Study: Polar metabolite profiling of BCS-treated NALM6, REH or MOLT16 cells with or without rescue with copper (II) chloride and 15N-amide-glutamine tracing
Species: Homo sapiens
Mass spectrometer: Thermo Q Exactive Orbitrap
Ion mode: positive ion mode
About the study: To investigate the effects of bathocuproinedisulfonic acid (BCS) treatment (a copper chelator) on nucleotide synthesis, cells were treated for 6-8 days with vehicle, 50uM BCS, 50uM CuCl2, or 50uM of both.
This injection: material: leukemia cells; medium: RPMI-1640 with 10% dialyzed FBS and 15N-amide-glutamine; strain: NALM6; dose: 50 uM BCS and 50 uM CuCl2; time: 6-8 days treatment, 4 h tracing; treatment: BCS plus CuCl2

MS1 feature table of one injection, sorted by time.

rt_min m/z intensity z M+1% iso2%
9.51 281.060 2.4e5 - - -
9.51 196.082 2.2e5 - - -
9.51 421.334 1.0e5 - - -
9.51 123.100 9.1e4 - - -
9.51 202.071 7.5e4 - - -
9.51 170.118 7.2e4 - - -
9.51 227.102 6.8e4 - - -
9.51 138.091 5.9e4 - - -
9.54 98.983 2.3e5 - - -
9.54 252.107 2.3e5 - - -
9.54 172.061 1.7e5 - - -
9.54 221.003 1.3e5 - - -
9.56 85.028 4.0e5 - - -
9.56 368.089 2.7e5 - - -
9.56 566.103 2.4e5 - - -
9.56 90.091 1.7e5 - - -
9.56 349.031 1.7e5 - - -
9.56 99.055 1.7e5 - - -
9.56 170.043 1.0e5 - - -
9.58 111.092 3.2e5 - - -
9.58 219.097 1.8e5 - - -
9.58 317.081 1.4e5 - - -
9.58 79.043 1.2e5 - - -
9.61 390.123 1.8e5 - - -
9.63 118.061 5.5e5 - - -
9.63 110.057 4.6e5 - - -
9.63 149.066 4.0e5 - - -
9.63 104.107 3.8e5 - - -
9.63 238.045 2.0e5 - - -
9.63 150.061 1.4e5 - - -
9.63 353.106 1.4e5 - - -
9.66 136.064 6.3e5 - - -
9.66 184.060 4.8e5 - - -
9.66 184.089 3.7e5 - - -
9.66 538.135 3.1e5 - - -
9.66 71.073 3.0e5 - - -
9.66 184.048 2.4e5 - - -
9.66 166.063 2.2e5 - - -
9.66 80.973 1.9e5 - - -
9.66 131.051 1.6e5 - - -
9.66 407.113 1.4e5 - - -
9.66 573.137 1.3e5 - - -
9.68 399.127 5.7e5 - - -
9.68 550.207 4.4e5 - - -
9.68 243.005 2.0e5 - - -
9.68 284.032 1.4e5 - - -
9.68 378.122 1.1e5 - - -
9.71 421.110 3.4e5 - - -
9.71 123.040 2.4e5 - - -
9.71 126.055 2.2e5 - - -
9.71 117.102 2.1e5 - - -
9.71 353.094 1.7e5 - - -
9.71 263.048 1.7e5 - - -
9.71 395.159 1.7e5 - - -
9.71 199.144 1.6e5 - - -
9.71 140.011 1.4e5 - - -
9.71 232.081 1.1e5 - - -
9.71 386.107 9.0e4 - - -
9.71 140.034 8.2e4 - - -
9.73 86.096 5.1e5 - - -
9.73 118.079 3.7e5 - - -
9.73 154.990 3.5e5 - - -
9.73 96.044 3.3e5 - - -
9.73 516.152 3.2e5 - - -
9.73 166.026 2.7e5 - - -
9.73 252.087 2.4e5 - - -
9.73 446.067 1.9e5 - - -
9.73 537.042 1.8e5 - - -
9.73 298.095 1.6e5 - - -
9.73 164.067 1.6e5 - - -
9.73 163.112 1.5e5 - - -
9.73 340.026 1.4e5 - - -
9.73 131.056 1.0e5 - - -
9.76 298.038 1.0e5 - - -
9.78 120.102 1.1e5 - - -
9.78 84.064 7.7e4 - - -
9.81 242.126 4.0e5 - - -
9.81 345.104 1.9e5 - - -
9.81 113.107 1.5e5 - - -
9.81 150.027 1.3e5 - - -
9.81 164.081 9.0e4 - - -
9.81 103.087 9.0e4 - - -
9.83 124.091 5.3e5 - - -
9.83 95.060 1.1e5 - - -
9.83 313.142 9.8e4 - - -
9.83 72.081 8.0e4 - - -
9.85 166.109 5.9e5 - - -
9.85 111.067 5.4e5 - - -
9.85 99.055 5.2e5 - - -
9.85 116.034 4.7e5 - - -
9.85 149.082 4.6e5 - - -
9.85 691.133 3.2e5 - - -
9.85 112.051 2.8e5 - - -
9.85 167.082 2.5e5 - - -
9.85 110.071 2.5e5 - - -
9.85 74.024 2.3e5 - - -
9.85 543.026 2.0e5 - - -
9.85 111.055 1.8e5 - - -
9.85 97.063 1.7e5 - - -
9.85 100.039 1.5e5 - - -
9.85 461.358 1.5e5 - - -
9.85 136.087 1.5e5 - - -
9.85 102.091 1.5e5 - - -
9.85 444.378 1.4e5 - - -
9.85 157.061 1.3e5 - - -
9.85 93.021 1.1e5 - - -
9.85 149.070 1.1e5 - - -
9.85 92.046 1.1e5 - - -
9.85 163.133 1.1e5 - - -
9.85 71.060 1.0e5 - - -
9.85 175.098 9.9e4 - - -
9.85 175.090 9.8e4 - - -
9.85 150.128 9.8e4 - - -
9.85 128.071 8.3e4 - - -
9.85 118.065 7.0e4 - - -
9.85 184.051 6.3e4 - - -
9.88 167.093 6.2e5 - - -
9.88 161.082 5.1e5 - - -
9.88 147.076 4.9e5 - - -
9.88 155.093 3.9e5 - - -
9.88 112.087 3.7e5 - - -
9.88 306.074 3.5e5 - - -
9.88 97.076 3.2e5 - - -
9.88 138.066 3.2e5 - - -
9.88 113.071 2.9e5 - - -
9.88 219.135 2.2e5 - - -
9.88 122.071 2.1e5 - - -
9.88 220.119 1.9e5 - - -
9.88 168.011 1.8e5 - - -
9.88 89.071 1.6e5 - - -
9.88 120.056 1.5e5 - - -
9.88 117.066 1.5e5 - - -
9.88 159.076 1.4e5 - - -
9.88 123.079 1.4e5 - - -
9.88 158.165 1.4e5 - - -
9.88 143.082 1.4e5 - - -
9.88 121.064 1.3e5 - - -
9.88 115.050 1.3e5 - - -
9.88 393.289 1.1e5 - - -
9.88 141.077 9.2e4 - - -
9.88 119.060 8.9e4 - - -
9.88 172.141 8.7e4 - - -
9.88 183.088 7.9e4 - - -
9.88 421.334 7.4e4 - - -
9.88 415.007 7.4e4 - - -
9.88 237.163 7.1e4 - - -
9.88 198.186 6.9e4 - - -
9.88 189.113 5.6e4 - - -
9.88 172.170 5.4e4 - - -
9.90 151.098 2.8e5 - - -
9.90 126.066 2.5e5 - - -
9.90 141.066 2.3e5 - - -
9.90 249.107 2.2e5 - - -
9.90 478.098 2.0e5 - - -
9.90 163.098 1.8e5 - - -
9.90 154.098 1.7e5 - - -
9.90 166.097 1.6e5 - - -
9.90 309.064 1.3e5 - - -
9.90 494.093 1.2e5 - - -
9.90 128.082 1.2e5 - - -
9.90 139.050 1.1e5 - - -
9.90 382.077 1.1e5 - - -
9.90 126.103 1.1e5 - - -
9.90 96.068 1.1e5 - - -
9.90 165.077 1.1e5 - - -
9.90 193.109 1.1e5 - - -
9.90 173.092 1.1e5 - - -
9.90 336.139 1.0e5 - - -
9.90 420.084 1.0e5 - - -
9.90 130.063 1.0e5 - - -
9.90 139.098 1.0e5 - - -
9.90 194.104 9.4e4 - - -
9.90 191.093 8.6e4 - - -
9.90 243.134 8.6e4 - - -
9.90 262.091 8.2e4 - - -
9.90 168.113 7.1e4 - - -
9.90 274.103 6.1e4 - - -
9.90 151.087 5.7e4 - - -
9.93 114.066 3.6e5 - - -
9.93 99.068 2.3e5 - - -
9.93 368.080 2.1e5 - - -
9.93 124.051 1.4e5 - - -
9.93 664.114 1.3e5 - - -
9.93 169.108 1.1e5 - - -
9.93 286.103 1.1e5 - - -
9.93 124.123 8.1e4 - - -
9.95 185.092 2.0e5 - - -
9.95 130.045 1.9e5 - - -
9.95 165.114 9.8e4 - - -
9.95 113.964 6.6e4 - - -
9.95 180.077 5.5e4 - - -
9.98 158.154 5.3e5 - - -
9.98 459.074 3.1e5 - - -
9.98 510.067 2.7e5 - - -
9.98 584.144 2.6e5 - - -
9.98 247.092 2.5e5 - - -
9.98 602.027 2.1e5 - - -
9.98 530.055 2.0e5 - - -
9.98 203.103 1.9e5 - - -
9.98 394.077 1.9e5 - - -
